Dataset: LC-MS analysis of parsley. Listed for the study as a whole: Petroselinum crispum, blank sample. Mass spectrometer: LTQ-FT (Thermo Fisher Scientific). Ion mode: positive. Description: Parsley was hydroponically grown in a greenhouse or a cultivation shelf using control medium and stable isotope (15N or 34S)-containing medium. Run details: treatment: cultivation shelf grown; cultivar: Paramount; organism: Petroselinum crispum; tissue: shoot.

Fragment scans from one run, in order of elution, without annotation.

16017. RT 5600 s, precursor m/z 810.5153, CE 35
(796.189, 5) (793.296, 100) (792.326, 20) (775.155, 9) (774.155, 5) (764.709, 4)
(764.058, 7) (749.699, 7) (625.523, 6) (613.664, 8) (579.716, 8) (573.140, 5)
(499.440, 6) (498.354, 6) (485.155, 6) (462.295, 5) (454.260, 5) (353.354, 6)
(335.258, 5) (317.222, 7) (291.252, 7)

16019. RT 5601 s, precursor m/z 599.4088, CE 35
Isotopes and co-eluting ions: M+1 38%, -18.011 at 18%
(581.514, 78) (580.790, 25) (563.559, 10) (553.163, 7) (545.528, 8) (541.425, 6)
(525.334, 10) (507.456, 100) (485.245, 7) (441.466, 9) (427.494, 9) (419.258, 7)
(391.423, 14) (365.317, 9) (361.233, 6) (359.380, 5) (299.292, 11) (281.319, 6)
(247.206, 6) (233.125, 6) (221.203, 29) (203.034, 6)

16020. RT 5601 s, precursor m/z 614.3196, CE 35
(597.206, 100) (596.322, 77) (595.412, 92) (581.447, 12) (578.639, 20) (569.381, 11)
(568.578, 11) (553.118, 14) (547.595, 11) (539.544, 18) (514.296, 10) (487.191, 12)
(481.372, 20) (467.232, 15) (455.524, 10) (407.322, 13) (398.351, 11) (397.328, 18)
(396.211, 14) (381.282, 18) (331.354, 18) (227.251, 88)

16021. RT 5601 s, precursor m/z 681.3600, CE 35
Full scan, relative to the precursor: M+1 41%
(663.487, 29) (662.667, 10) (639.400, 5) (607.756, 10) (595.193, 12) (549.179, 54)
(539.488, 8) (531.252, 5) (509.400, 7) (505.190, 5) (463.032, 5) (361.328, 7)
(301.139, 100) (286.055, 6) (258.057, 4)

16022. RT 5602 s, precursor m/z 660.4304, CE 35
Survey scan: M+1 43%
(643.667, 18) (642.525, 100) (641.532, 45) (633.123, 13) (624.410, 14) (614.373, 14)
(607.388, 11) (602.600, 32) (601.494, 18) (600.423, 32) (560.649, 12) (519.431, 13)
(503.680, 12) (495.688, 12) (463.547, 10) (460.416, 11) (432.459, 11) (423.304, 16)
(412.084, 13) (360.320, 13) (348.062, 15) (281.715, 14)

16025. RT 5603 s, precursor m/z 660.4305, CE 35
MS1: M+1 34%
(643.668, 11) (642.737, 100) (641.928, 70) (624.848, 15) (619.636, 17) (616.447, 16)
(614.299, 50) (607.281, 22) (602.182, 20) (585.462, 20) (562.594, 10) (559.765, 22)
(548.607, 17) (534.673, 19) (519.613, 27) (513.790, 16) (465.409, 12) (463.555, 47)
(432.261, 10) (347.249, 22) (341.176, 20) (217.018, 19)

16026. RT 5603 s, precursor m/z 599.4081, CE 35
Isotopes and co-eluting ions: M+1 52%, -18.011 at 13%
(581.460, 100) (580.415, 17) (567.284, 9) (563.508, 15) (541.234, 6) (507.391, 97)
(441.320, 11) (427.387, 9) (425.445, 6) (423.310, 6) (419.280, 6) (391.351, 15)
(387.341, 6) (377.306, 8) (373.346, 7) (353.355, 6) (347.387, 6) (299.223, 7)
(289.259, 6) (247.302, 7) (237.173, 11) (221.175, 40)

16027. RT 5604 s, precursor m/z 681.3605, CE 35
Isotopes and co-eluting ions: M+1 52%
(663.307, 12) (662.627, 10) (621.421, 6) (607.631, 4) (595.277, 4) (549.256, 47)
(509.296, 10) (463.210, 8) (301.073, 100) (286.035, 8)

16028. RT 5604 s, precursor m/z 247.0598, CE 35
(232.021, 100)

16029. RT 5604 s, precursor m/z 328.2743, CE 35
(310.238, 100) (309.235, 69) (282.240, 7) (281.219, 4) (250.281, 5) (249.199, 7)
(227.105, 4) (214.104, 4) (213.014, 8) (143.071, 5) (129.038, 6) (110.981, 5)

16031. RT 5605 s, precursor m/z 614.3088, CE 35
(597.369, 91) (596.440, 79) (595.397, 97) (583.460, 11) (577.228, 11) (567.869, 25)
(559.971, 12) (557.321, 13) (555.518, 12) (553.466, 25) (551.425, 15) (540.125, 12)
(539.260, 13) (441.247, 9) (431.384, 11) (423.235, 11) (409.404, 16) (395.288, 15)
(363.159, 12) (325.285, 10) (227.244, 100) (221.118, 17)

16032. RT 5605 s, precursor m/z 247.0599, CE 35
(232.012, 100)

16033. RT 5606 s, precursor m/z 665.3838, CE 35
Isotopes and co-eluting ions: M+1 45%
(647.329, 5) (608.475, 9) (493.413, 100) (413.215, 26)

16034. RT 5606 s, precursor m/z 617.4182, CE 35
(599.479, 100) (598.653, 49) (581.466, 13) (580.499, 7) (573.541, 11) (571.420, 16)
(561.213, 29) (559.737, 14) (557.425, 8) (525.476, 16) (524.787, 17) (515.540, 8)
(445.500, 8) (427.246, 9) (425.375, 17) (393.426, 8) (391.365, 9) (352.835, 12)
(327.294, 9) (307.042, 33) (273.119, 8) (221.136, 15)

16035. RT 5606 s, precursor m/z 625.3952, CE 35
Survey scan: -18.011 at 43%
(608.549, 4) (607.503, 63) (606.704, 15) (597.315, 8) (596.625, 5) (594.566, 4)
(593.324, 10) (589.423, 9) (583.407, 23) (566.392, 10) (565.348, 21) (564.389, 7)
(551.269, 10) (547.383, 7) (525.528, 5) (523.366, 4) (484.417, 34) (483.451, 100)
(437.422, 6) (423.289, 4) (395.221, 4) (373.422, 10)

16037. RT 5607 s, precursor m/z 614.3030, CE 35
(597.347, 62) (596.472, 46) (595.457, 63) (591.513, 10) (582.960, 10) (578.529, 12)
(577.431, 14) (569.633, 16) (568.223, 14) (567.364, 11) (561.383, 7) (554.358, 7)
(543.639, 8) (525.551, 10) (448.308, 7) (407.347, 7) (403.262, 13) (396.067, 10)
(363.335, 7) (347.384, 8) (265.007, 7) (227.153, 100)

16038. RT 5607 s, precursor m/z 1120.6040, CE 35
(1102.740, 98) (1074.476, 51) (1070.977, 56) (1065.844, 54) (1043.974, 60) (1030.389, 34)
(1016.762, 41) (1015.812, 47) (990.149, 60) (988.507, 55) (985.929, 70) (973.578, 57)
(958.908, 100) (938.367, 76) (907.516, 44) (863.893, 40) (847.514, 46) (839.779, 62)
(823.730, 99) (731.656, 49) (657.538, 66) (618.456, 35)

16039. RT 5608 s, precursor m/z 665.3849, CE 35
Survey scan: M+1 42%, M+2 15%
(608.487, 7) (493.391, 100) (413.305, 14)

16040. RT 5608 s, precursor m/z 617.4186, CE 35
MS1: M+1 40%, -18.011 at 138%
(600.297, 10) (599.300, 100) (598.294, 14) (589.526, 7) (581.689, 9) (573.535, 11)
(571.225, 17) (561.186, 20) (559.575, 8) (558.447, 7) (529.632, 7) (525.538, 19)
(524.532, 8) (515.335, 8) (431.402, 17) (409.260, 8) (353.070, 13) (335.347, 7)
(307.045, 21) (247.720, 7) (225.170, 8) (221.187, 16)

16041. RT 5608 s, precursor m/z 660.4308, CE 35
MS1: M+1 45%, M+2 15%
(644.343, 15) (643.353, 100) (629.425, 17) (619.107, 11) (617.409, 13) (615.399, 58)
(601.636, 17) (599.881, 15) (589.178, 14) (563.493, 13) (557.829, 21) (556.808, 12)
(539.664, 13) (520.129, 15) (519.464, 36) (491.341, 24) (433.780, 17) (431.298, 16)
(407.474, 16) (359.944, 12) (351.223, 15) (349.236, 12)

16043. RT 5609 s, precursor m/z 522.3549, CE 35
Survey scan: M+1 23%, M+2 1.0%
(504.432, 100) (184.004, 31)

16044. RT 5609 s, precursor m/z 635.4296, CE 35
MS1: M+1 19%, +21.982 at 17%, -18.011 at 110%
(618.403, 6) (617.468, 100) (616.395, 53) (599.670, 20) (598.034, 6) (589.188, 7)
(576.627, 11) (575.591, 10) (571.715, 7) (563.591, 7) (556.391, 7) (493.442, 7)
(481.367, 6) (478.382, 6) (467.195, 7) (449.292, 7) (447.482, 8) (407.373, 17)
(385.015, 6) (353.401, 7) (339.415, 7) (325.268, 6)

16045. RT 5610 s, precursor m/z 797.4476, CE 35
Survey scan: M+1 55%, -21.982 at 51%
(779.589, 5) (778.707, 4) (533.349, 45) (505.318, 100)

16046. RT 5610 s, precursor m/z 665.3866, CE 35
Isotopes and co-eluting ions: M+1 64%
(647.449, 4) (608.355, 7) (552.304, 5) (493.322, 100) (413.323, 17)

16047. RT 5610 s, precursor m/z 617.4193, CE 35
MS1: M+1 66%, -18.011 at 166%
(599.604, 100) (598.648, 54) (581.555, 19) (573.278, 9) (571.426, 12) (561.199, 14)
(559.674, 9) (557.656, 9) (529.458, 10) (525.532, 17) (524.492, 9) (471.301, 7)
(465.190, 9) (431.460, 8) (427.361, 15) (403.692, 7) (395.279, 7) (389.265, 8)
(364.443, 7) (307.105, 21) (221.161, 15) (209.104, 7)

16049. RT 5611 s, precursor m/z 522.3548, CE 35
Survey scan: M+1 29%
(504.410, 100) (184.094, 30)

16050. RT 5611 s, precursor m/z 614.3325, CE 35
(597.427, 47) (596.518, 56) (595.471, 100) (590.945, 12) (578.781, 13) (577.422, 16)
(568.996, 9) (568.051, 20) (557.407, 11) (555.433, 16) (553.392, 23) (525.461, 10)
(521.780, 10) (509.055, 19) (441.467, 11) (415.385, 14) (399.048, 10) (383.440, 14)
(363.391, 12) (358.991, 13) (327.403, 10) (227.255, 94)

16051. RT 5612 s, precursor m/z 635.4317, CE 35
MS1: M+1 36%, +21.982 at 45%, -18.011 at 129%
(617.566, 100) (616.635, 54) (599.444, 12) (598.388, 10) (591.052, 20) (576.459, 10)
(575.678, 9) (574.724, 13) (561.390, 12) (548.940, 12) (547.306, 15) (542.743, 11)
(534.534, 9) (519.431, 9) (511.384, 9) (493.326, 13) (473.415, 8) (467.365, 11)
(465.132, 9) (445.419, 8) (282.142, 10) (276.896, 9)

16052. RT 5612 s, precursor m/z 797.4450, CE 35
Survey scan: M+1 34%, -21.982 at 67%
(533.414, 46) (505.352, 100)

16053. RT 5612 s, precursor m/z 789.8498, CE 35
(772.408, 34) (771.480, 100) (761.585, 20) (744.379, 10) (743.392, 26) (729.626, 11)
(726.623, 9) (703.618, 8) (677.669, 9) (655.479, 24) (639.453, 25) (589.733, 10)
(576.034, 13) (575.342, 9) (555.377, 12) (532.468, 11) (522.260, 9) (497.244, 9)
(477.564, 12) (466.891, 8) (332.378, 8) (288.138, 9)

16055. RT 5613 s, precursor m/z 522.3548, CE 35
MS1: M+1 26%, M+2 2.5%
(504.399, 100) (184.045, 27)

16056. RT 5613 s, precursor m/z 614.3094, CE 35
(597.443, 72) (596.448, 68) (595.417, 100) (578.420, 11) (568.868, 9) (567.562, 13)
(553.691, 9) (529.220, 12) (525.247, 10) (521.590, 12) (515.253, 14) (479.159, 10)
(463.384, 10) (441.311, 10) (439.191, 10) (399.033, 10) (383.319, 9) (375.183, 12)
(365.402, 10) (351.419, 11) (335.388, 13) (227.283, 95)

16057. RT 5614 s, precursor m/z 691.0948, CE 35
(675.470, 19) (673.586, 79) (672.645, 100) (661.403, 29) (646.475, 43) (645.532, 25)
(644.458, 19) (632.421, 25) (631.443, 26) (611.498, 20) (606.385, 22) (589.567, 20)
(570.149, 28) (564.658, 22) (556.513, 26) (541.279, 30) (518.419, 24) (511.724, 18)
(509.387, 22) (491.658, 44) (379.346, 21) (363.276, 36)

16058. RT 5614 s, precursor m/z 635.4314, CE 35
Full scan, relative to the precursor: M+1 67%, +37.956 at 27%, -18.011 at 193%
(618.505, 16) (617.519, 84) (616.591, 100) (599.521, 16) (598.647, 32) (591.606, 15)
(588.945, 9) (578.713, 9) (576.638, 8) (575.595, 20) (560.571, 12) (546.917, 12)
(545.547, 12) (542.493, 18) (444.762, 9) (407.237, 8) (386.372, 9) (378.301, 9)
(367.351, 9) (341.168, 8) (287.238, 11) (263.135, 9)

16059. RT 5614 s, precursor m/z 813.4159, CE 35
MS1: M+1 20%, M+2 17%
(796.563, 11) (795.447, 100) (794.512, 23) (781.703, 19) (777.811, 9) (776.731, 13)
(754.444, 11) (753.439, 9) (728.593, 12) (679.568, 11) (663.503, 13) (649.219, 14)
(608.547, 15) (599.944, 9) (549.459, 15) (533.346, 10) (532.207, 11) (521.206, 63)
(505.568, 9) (491.124, 11) (464.410, 9) (345.247, 11)

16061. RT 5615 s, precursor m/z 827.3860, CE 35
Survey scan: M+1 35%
(809.590, 6) (808.660, 9) (781.395, 5) (695.393, 71) (313.118, 7) (271.064, 100)

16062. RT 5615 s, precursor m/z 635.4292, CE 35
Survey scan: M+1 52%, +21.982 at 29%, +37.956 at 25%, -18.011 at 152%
(619.477, 26) (618.472, 99) (617.472, 100) (610.904, 11) (600.574, 18) (599.598, 18)
(592.420, 12) (577.551, 20) (576.583, 16) (575.704, 18) (546.410, 10) (511.654, 9)
(494.602, 13) (462.459, 18) (437.409, 12) (419.378, 12) (415.003, 9) (391.298, 17)
(385.303, 17) (373.295, 12) (338.388, 9) (291.255, 10)

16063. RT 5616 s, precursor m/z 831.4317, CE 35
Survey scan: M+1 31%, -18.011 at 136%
(813.623, 100) (812.501, 85) (799.036, 14) (796.047, 10) (794.414, 15) (787.659, 14)
(786.785, 18) (785.603, 13) (773.601, 17) (745.576, 22) (713.555, 12) (705.492, 18)
(691.542, 22) (667.559, 53) (666.456, 60) (581.371, 35) (537.486, 12) (527.540, 13)
(519.487, 11) (491.300, 21) (471.385, 10) (271.184, 23)

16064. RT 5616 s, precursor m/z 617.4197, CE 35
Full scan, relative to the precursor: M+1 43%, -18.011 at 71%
(602.485, 12) (601.386, 100) (600.483, 79) (583.427, 22) (582.427, 34) (573.281, 12)
(520.849, 13) (490.408, 10) (432.287, 11) (427.462, 17) (419.217, 25) (414.245, 16)
(383.331, 13) (364.330, 12) (331.225, 10) (315.197, 15) (307.376, 11) (289.266, 11)
(274.168, 11) (233.149, 12) (225.170, 16) (221.125, 13)

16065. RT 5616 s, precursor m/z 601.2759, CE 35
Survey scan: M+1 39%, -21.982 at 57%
(583.478, 33) (582.561, 57) (565.538, 8) (564.556, 8) (558.454, 52) (557.477, 21)
(529.280, 12) (508.457, 25) (507.208, 8) (421.193, 7) (412.351, 6) (411.304, 100)
(393.441, 7) (379.298, 15) (367.379, 20) (323.160, 27) (311.266, 7) (261.976, 25)
(257.188, 7) (254.888, 7) (222.212, 9) (221.076, 17)

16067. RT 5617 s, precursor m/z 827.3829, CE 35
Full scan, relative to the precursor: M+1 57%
(809.128, 5) (695.321, 61) (677.485, 5) (271.188, 100)

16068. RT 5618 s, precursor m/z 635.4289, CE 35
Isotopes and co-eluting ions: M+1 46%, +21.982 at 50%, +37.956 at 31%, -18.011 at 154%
(619.691, 9) (618.656, 67) (617.539, 100) (600.275, 18) (591.538, 11) (577.421, 11)
(576.420, 23) (575.359, 21) (546.419, 9) (545.308, 9) (535.507, 9) (519.967, 8)
(503.160, 11) (497.560, 9) (476.346, 8) (467.981, 11) (467.068, 7) (464.508, 8)
(445.248, 8) (431.432, 8) (421.173, 11) (309.210, 7)

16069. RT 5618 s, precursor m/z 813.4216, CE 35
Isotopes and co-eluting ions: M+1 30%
(795.589, 100) (794.661, 38) (777.497, 13) (768.484, 13) (767.334, 11) (754.597, 20)
(753.358, 15) (729.461, 17) (724.292, 14) (683.413, 11) (677.547, 16) (665.213, 16)
(661.240, 10) (649.862, 12) (625.660, 16) (549.331, 33) (521.353, 82) (519.403, 17)
(491.364, 18) (461.935, 12) (345.236, 13) (323.051, 12)

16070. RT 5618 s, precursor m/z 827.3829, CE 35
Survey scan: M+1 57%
(810.369, 6) (809.409, 7) (696.326, 33) (695.386, 55) (677.524, 5) (403.233, 4)
(379.061, 5) (272.091, 20) (271.087, 100)

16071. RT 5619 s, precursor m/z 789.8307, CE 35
(772.414, 40) (771.394, 100) (745.777, 32) (743.464, 26) (742.795, 18) (731.716, 34)
(727.708, 23) (655.389, 20) (639.461, 26) (615.501, 14) (611.060, 13) (609.382, 16)
(591.671, 14) (576.944, 23) (563.279, 29) (561.672, 16) (521.677, 13) (509.109, 20)
(503.801, 15) (487.495, 13) (392.485, 13) (375.323, 19)

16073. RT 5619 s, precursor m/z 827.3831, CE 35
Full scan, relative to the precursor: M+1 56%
(809.605, 5) (695.350, 65) (664.351, 6) (403.113, 4) (271.095, 100)

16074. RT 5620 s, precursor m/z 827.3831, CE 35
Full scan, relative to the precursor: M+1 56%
(696.456, 19) (695.306, 55) (677.380, 5) (272.147, 8) (271.061, 100)

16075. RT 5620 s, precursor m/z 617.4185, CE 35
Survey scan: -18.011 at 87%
(602.224, 13) (601.392, 57) (600.455, 100) (583.445, 17) (582.437, 45) (573.223, 10)
(559.378, 16) (490.500, 20) (432.396, 16) (429.440, 11) (419.475, 13) (414.291, 18)
(401.436, 10) (383.392, 21) (364.288, 9) (287.114, 14) (285.207, 11) (255.278, 11)
(225.249, 12) (221.146, 19) (207.197, 12) (181.059, 12)

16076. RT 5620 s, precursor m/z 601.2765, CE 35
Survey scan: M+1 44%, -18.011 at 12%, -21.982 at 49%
(583.490, 25) (582.472, 38) (558.442, 46) (557.446, 22) (529.400, 14) (509.495, 6)
(508.480, 24) (507.248, 6) (475.391, 7) (421.376, 8) (417.343, 5) (412.346, 5)
(411.271, 100) (393.394, 8) (391.333, 9) (379.365, 8) (377.234, 5) (367.313, 30)
(366.301, 6) (323.115, 10) (262.102, 13) (222.106, 7)

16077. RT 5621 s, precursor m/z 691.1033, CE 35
(673.460, 57) (672.441, 100) (656.438, 18) (647.444, 16) (646.755, 13) (645.673, 19)
(633.520, 19) (631.839, 23) (628.651, 12) (601.768, 14) (575.406, 21) (522.470, 14)
(520.755, 20) (518.441, 16) (509.328, 14) (493.427, 13) (469.516, 15) (468.455, 13)
(439.287, 13) (410.453, 17) (365.322, 11) (266.251, 23)

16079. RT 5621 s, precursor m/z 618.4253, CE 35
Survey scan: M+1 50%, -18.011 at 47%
(601.458, 8) (600.525, 42) (599.467, 100) (582.444, 31) (581.486, 10) (525.433, 7)
(490.478, 9) (432.366, 6) (431.313, 33) (365.313, 7) (353.024, 9) (313.189, 6)
(307.093, 7) (287.147, 7) (271.328, 7) (263.192, 6) (255.250, 8) (247.300, 7)
(233.160, 8) (225.172, 13) (221.200, 15) (209.192, 9)

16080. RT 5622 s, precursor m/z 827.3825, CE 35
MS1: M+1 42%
(809.590, 4) (696.415, 26) (695.319, 54) (677.413, 5) (272.162, 16) (271.080, 100)

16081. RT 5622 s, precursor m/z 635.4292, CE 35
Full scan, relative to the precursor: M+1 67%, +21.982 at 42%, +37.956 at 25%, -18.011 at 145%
(618.526, 100) (617.433, 41) (604.199, 18) (600.591, 16) (599.571, 32) (589.576, 15)
(578.009, 11) (577.137, 24) (575.249, 18) (573.520, 10) (565.364, 10) (519.405, 11)
(500.839, 13) (489.450, 13) (463.536, 10) (447.330, 11) (445.466, 11) (365.026, 10)
(351.075, 11) (333.384, 10) (309.276, 14) (263.257, 10)

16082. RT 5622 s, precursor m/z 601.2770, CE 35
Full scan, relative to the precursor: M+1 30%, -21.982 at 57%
(583.444, 33) (582.488, 44) (565.436, 6) (564.477, 6) (558.413, 31) (557.689, 19)
(529.249, 13) (508.489, 24) (507.415, 7) (421.469, 7) (412.436, 6) (411.312, 100)
(393.377, 8) (391.286, 8) (379.347, 7) (377.392, 8) (367.253, 24) (366.184, 6)
(323.162, 28) (262.126, 18) (255.143, 11) (221.094, 11)

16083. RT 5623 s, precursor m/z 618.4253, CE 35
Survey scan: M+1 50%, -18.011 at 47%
(601.420, 53) (600.460, 100) (583.516, 18) (582.429, 67) (567.542, 11) (490.423, 27)
(432.368, 19) (427.254, 10) (419.424, 12) (414.333, 28) (383.293, 22) (347.169, 12)
(299.313, 14) (285.321, 14) (277.328, 12) (273.196, 12) (255.225, 20) (249.284, 10)
(247.149, 11) (233.124, 13) (225.170, 18) (221.195, 21)

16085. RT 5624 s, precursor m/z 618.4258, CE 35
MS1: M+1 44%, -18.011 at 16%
(600.491, 54) (599.445, 100) (582.475, 28) (581.510, 18) (567.508, 8) (559.592, 9)
(525.338, 11) (499.477, 8) (431.457, 16) (414.330, 10) (377.081, 8) (365.408, 11)
(364.079, 9) (299.238, 8) (261.059, 7) (255.316, 8) (247.138, 11) (237.236, 7)
(233.209, 11) (225.111, 9) (221.236, 16) (207.189, 8)

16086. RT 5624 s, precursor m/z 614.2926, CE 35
(597.425, 11) (596.528, 70) (595.490, 100) (594.861, 9) (579.527, 17) (577.623, 28)
(568.479, 10) (567.554, 16) (559.465, 9) (555.349, 14) (554.661, 11) (553.676, 20)
(540.522, 14) (511.468, 10) (485.462, 9) (463.418, 11) (409.367, 9) (403.074, 11)
(329.171, 11) (317.306, 9) (287.211, 9) (227.173, 16)

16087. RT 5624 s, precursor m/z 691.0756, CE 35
(673.542, 82) (672.569, 100) (655.370, 17) (644.406, 21) (641.230, 14) (633.639, 23)
(632.885, 27) (631.280, 23) (629.817, 17) (565.418, 13) (529.041, 12) (527.466, 27)
(520.555, 32) (510.322, 14) (504.596, 13) (477.528, 12) (417.703, 13) (413.163, 15)
(412.201, 27) (411.075, 16) (373.235, 20) (271.196, 20)

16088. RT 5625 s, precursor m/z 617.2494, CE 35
(599.614, 100) (598.527, 48) (581.439, 17) (580.680, 9) (571.430, 10) (559.548, 16)
(557.431, 7) (525.592, 11) (524.539, 7) (523.370, 7) (498.971, 6) (431.506, 15)
(427.351, 7) (409.240, 7) (391.366, 9) (377.354, 10) (364.430, 8) (307.172, 16)
(291.314, 7) (245.281, 6) (225.163, 8) (221.229, 19)

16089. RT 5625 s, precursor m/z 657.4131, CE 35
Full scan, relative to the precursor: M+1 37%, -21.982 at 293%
(639.528, 8) (638.650, 5) (599.576, 100) (565.513, 16) (551.494, 14) (507.477, 7)
(493.512, 4)

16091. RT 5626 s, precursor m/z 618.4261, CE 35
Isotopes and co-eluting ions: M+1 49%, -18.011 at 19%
(600.468, 76) (599.527, 100) (582.427, 68) (581.347, 12) (564.349, 10) (559.550, 11)
(490.353, 15) (431.410, 23) (414.327, 11) (383.262, 22) (365.450, 11) (360.434, 9)
(299.274, 11) (289.312, 10) (279.267, 10) (259.152, 11) (255.156, 13) (233.206, 22)
(225.108, 9) (221.140, 19) (209.166, 10) (181.116, 10)

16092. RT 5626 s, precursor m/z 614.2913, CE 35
(597.440, 23) (596.433, 69) (595.467, 100) (586.604, 9) (578.876, 16) (577.929, 23)
(571.854, 11) (569.510, 14) (567.636, 22) (555.338, 16) (554.384, 20) (553.395, 18)
(551.609, 13) (540.852, 12) (539.394, 15) (521.385, 10) (480.305, 9) (463.559, 10)
(441.418, 9) (423.476, 15) (413.372, 12) (397.258, 10)

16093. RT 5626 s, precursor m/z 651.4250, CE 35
(633.585, 5) (565.157, 5) (519.225, 68) (433.148, 7) (271.141, 100)
